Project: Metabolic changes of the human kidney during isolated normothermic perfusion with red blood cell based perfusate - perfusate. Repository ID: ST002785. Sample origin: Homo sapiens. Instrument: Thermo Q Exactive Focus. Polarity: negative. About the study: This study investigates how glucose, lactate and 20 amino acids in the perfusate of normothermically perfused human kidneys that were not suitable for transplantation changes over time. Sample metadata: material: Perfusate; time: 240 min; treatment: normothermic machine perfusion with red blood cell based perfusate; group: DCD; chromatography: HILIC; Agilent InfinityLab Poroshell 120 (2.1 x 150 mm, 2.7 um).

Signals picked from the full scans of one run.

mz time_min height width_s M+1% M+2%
248.973 0.31 5.4e7 1 2 -
216.854 0.31 4.0e7 2 - -
161.913 0.31 1.3e7 1 - -
217.854 0.31 8.8e6 2 4 3
185.061 0.31 1.5e6 1 8 -
121.029 0.31 1.5e6 1 8 -
162.913 0.31 1.4e6 1 12 -
162.893 0.31 1.4e6 4 - -
213.056 0.31 1.3e6 1 12 20
115.921 0.31 1.3e6 2 - -
305.082 0.31 9.7e5 1 21 15
160.893 0.31 8.9e5 4 - -
156.895 0.31 8.4e5 4 - -
159.894 0.31 8.2e5 4 - -
107.923 0.31 8.2e5 3 - -
229.050 0.31 6.2e5 1 8 -
164.895 0.31 5.7e5 3 - -
159.919 0.31 5.6e5 1 - -
151.040 0.31 5.4e5 1 9 -
262.818 0.31 4.7e5 1 11 -
165.935 0.31 4.7e5 1 - -
202.903 0.31 4.0e5 3 - -
260.818 0.31 3.8e5 1 - -
139.932 0.31 3.7e5 1 - -
201.905 0.31 3.6e5 11 - -
198.905 0.31 3.3e5 3 - -
599.552 0.31 3.3e5 1 - -
163.912 0.31 3.1e5 1 - -
249.970 0.31 2.9e5 1 - -
116.928 0.32 2.0e8 2 - -
117.928 0.32 2.4e7 2 7 1
316.779 0.32 1.8e7 3 33 10
134.895 0.32 1.5e7 10 - -
114.934 0.32 9.8e6 2 - -
416.704 0.32 7.0e6 3 42 16
234.820 0.32 6.3e6 4 - -
118.927 0.32 5.9e6 2 3 1
136.892 0.32 4.8e6 10 - -
214.859 0.32 3.9e6 2 - -
399.701 0.32 2.6e6 2 - -
314.784 0.32 2.5e6 3 25 -
158.939 0.32 2.1e6 7 - -
236.817 0.32 2.1e6 4 - -
218.852 0.32 2.0e6 2 5 -
516.630 0.32 1.8e6 1 48 24
135.895 0.32 1.6e6 10 - -
414.710 0.32 1.3e6 3 37 -
400.701 0.32 1.3e6 2 40 6
235.820 0.32 1.2e6 4 - -
499.627 0.32 9.8e5 2 - -
132.900 0.32 7.9e5 11 - -
232.825 0.32 6.5e5 4 - -
199.851 0.32 6.5e5 3 - -
500.627 0.32 5.7e5 1 38 10
99.926 0.32 5.6e5 2 - -
185.925 0.32 5.6e5 1 - -
404.014 0.32 5.6e5 7 26 16
260.860 0.32 5.3e5 2 23 -
204.904 0.32 5.2e5 3 - -
256.846 0.32 5.1e5 6 - -
397.707 0.32 5.0e5 2 38 -
514.635 0.32 4.6e5 1 41 -
237.817 0.32 4.4e5 5 - -
158.893 0.32 4.4e5 4 - -
137.892 0.32 4.3e5 9 - -
215.859 0.32 4.0e5 1 - -
699.476 0.32 4.0e5 1 - -
183.934 0.32 3.8e5 15 - -
700.476 0.32 3.3e5 1 68 18
299.776 0.32 2.8e5 3 - -
616.554 0.32 2.7e5 1 55 35
149.108 0.33 5.9e5 21 10 -
123.902 0.33 3.5e5 4 - -
159.939 0.34 5.1e5 12 - -
73.029 0.34 1.3e6 94 - -
182.093 0.34 9.0e5 70 10 -
212.075 0.35 6.9e6 74 10 4
394.756 0.35 3.9e5 6 41 -
200.119 0.35 6.3e5 73 - -
294.831 0.40 2.1e6 11 27 9
160.935 0.40 1.3e6 12 - -
166.054 0.49 4.4e5 11 - -
94.981 0.51 1.5e6 76 - -
166.054 0.52 4.3e5 2 - -
166.054 0.54 4.3e5 2 - -
166.054 0.59 4.7e5 7 - -
194.906 0.64 2.6e6 64 - -
82.030 0.71 2.1e6 73 - -
166.054 0.71 4.4e5 28 - -
195.906 0.80 4.2e5 64 - -
133.077 0.92 4.1e5 71 - -
239.067 1.05 1.1e6 4 10 2
259.028 1.08 3.3e5 4 10 5
230.997 1.11 4.0e6 4 8 4
293.179 1.11 4.1e5 4 16 4
265.148 1.12 1.5e6 4 12 4
339.199 1.14 8.4e5 4 18 3
206.942 1.14 2.9e5 72 - -
325.184 1.14 1.5e6 4 18 4
187.007 1.16 6.1e5 3 8 4
311.168 1.16 1.3e6 5 16 -
297.153 1.17 4.9e5 4 16 3
155.874 1.21 3.0e5 5 - -
117.004 1.25 4.6e5 71 - -
205.160 1.28 4.1e5 15 16 -
313.078 1.30 7.3e6 5 24 13
91.022 1.30 2.9e5 15 - -
112.986 1.31 4.7e5 82 - -
241.101 1.32 5.8e6 4 11 4
397.352 1.32 7.9e5 13 - -
239.060 1.33 1.5e7 13 - -
240.059 1.33 2.2e6 13 8 -
241.057 1.33 1.5e6 13 - -
115.007 1.33 1.2e6 71 - -
255.117 1.33 7.0e5 3 12 4
285.207 1.33 6.8e5 5 16 -
230.997 1.37 1.7e6 15 8 -
224.062 1.38 1.5e6 7 19 -
181.992 1.38 5.3e5 3 7 -
396.348 1.41 3.3e6 13 - -
187.007 1.41 3.9e5 13 - -
225.062 1.42 2.8e6 7 4 6
167.038 1.42 6.4e5 9 - -
123.056 1.44 3.1e5 73 - -
371.066 1.46 6.7e5 8 27 17
224.027 1.46 6.3e5 7 - -
315.058 1.46 3.9e5 5 18 -
297.047 1.47 1.6e6 14 - -
447.064 1.47 4.8e5 6 37 26
337.311 1.47 4.0e5 5 29 -
311.295 1.47 3.9e5 4 25 -
341.269 1.47 3.7e5 4 33 66
239.129 1.47 3.1e5 4 13 -
303.233 1.47 1.6e6 5 22 -
309.280 1.47 1.0e6 5 20 -
163.088 1.47 6.9e5 72 10 -
377.236 1.47 6.6e5 4 24 -
379.252 1.47 5.0e5 3 22 -
327.233 1.47 5.0e5 5 - -
225.025 1.47 4.3e5 7 - -
307.264 1.47 3.6e5 5 19 -
298.046 1.47 2.9e5 12 - -
281.248 1.48 6.5e7 4 19 -
283.264 1.48 5.4e7 3 19 2
279.233 1.48 1.2e7 3 18 -
165.041 1.48 1.1e7 9 4 1
223.028 1.48 4.7e6 7 - -
269.248 1.48 1.5e6 3 18 -
373.045 1.48 1.2e6 5 25 14
166.040 1.48 1.0e6 9 6 -
241.039 1.48 8.2e5 6 - -
149.009 1.48 7.6e5 8 - -
351.220 1.48 7.3e5 2 20 -
109.041 1.48 5.5e5 72 - -
138.013 1.48 5.3e5 73 7 -
343.285 1.48 4.8e5 3 25 43
267.233 1.48 4.2e5 3 17 -
349.074 1.48 3.6e5 3 - -
305.248 1.48 3.6e5 5 26 -
301.023 1.48 3.1e5 4 14 -
255.233 1.48 7.7e7 3 18 1
253.217 1.48 3.8e6 3 15 -
315.254 1.48 9.7e5 3 24 29
149.072 1.48 7.6e5 30 8 -
300.025 1.48 3.9e5 4 - -
299.026 1.49 2.2e6 4 - -
241.217 1.49 9.5e5 3 14 -
243.899 1.49 6.3e5 2 - -
301.238 1.49 2.7e5 3 20 -
254.371 1.49 1.0e8 2 15 1
253.365 1.49 2.4e7 2 - -
277.144 1.49 3.9e6 2 18 -
252.359 1.49 3.1e6 2 - -
227.202 1.49 2.3e6 2 13 -
225.008 1.49 1.7e6 4 - -
313.386 1.49 6.6e5 2 - -
350.359 1.49 6.6e5 2 16 -
510.612 1.49 5.0e5 2 29 -
301.006 1.49 3.4e5 3 - -
251.352 1.49 3.3e5 2 - -
171.139 1.50 3.3e6 8 11 -
314.392 1.50 3.2e6 2 16 11
293.176 1.50 3.2e6 2 16 -
199.170 1.50 1.2e6 2 13 -
297.243 1.50 8.0e5 2 18 -
300.376 1.50 5.9e5 2 - -
595.494 1.50 5.7e5 2 41 -
509.749 1.50 4.6e5 2 31 -
593.479 1.50 4.0e5 2 44 -
336.374 1.50 3.8e5 2 21 -
185.155 1.50 3.3e5 3 12 -
151.051 1.50 3.2e5 23 - -
539.432 1.50 3.2e5 2 34 -
348.095 1.50 3.0e5 17 - -
356.171 1.50 2.8e5 2 - -
157.123 1.51 5.4e6 3 8 -
346.099 1.51 4.5e6 17 - -
129.056 1.51 2.6e6 15 6 -
286.078 1.51 1.9e6 15 8 8
453.177 1.51 4.1e5 2 27 -
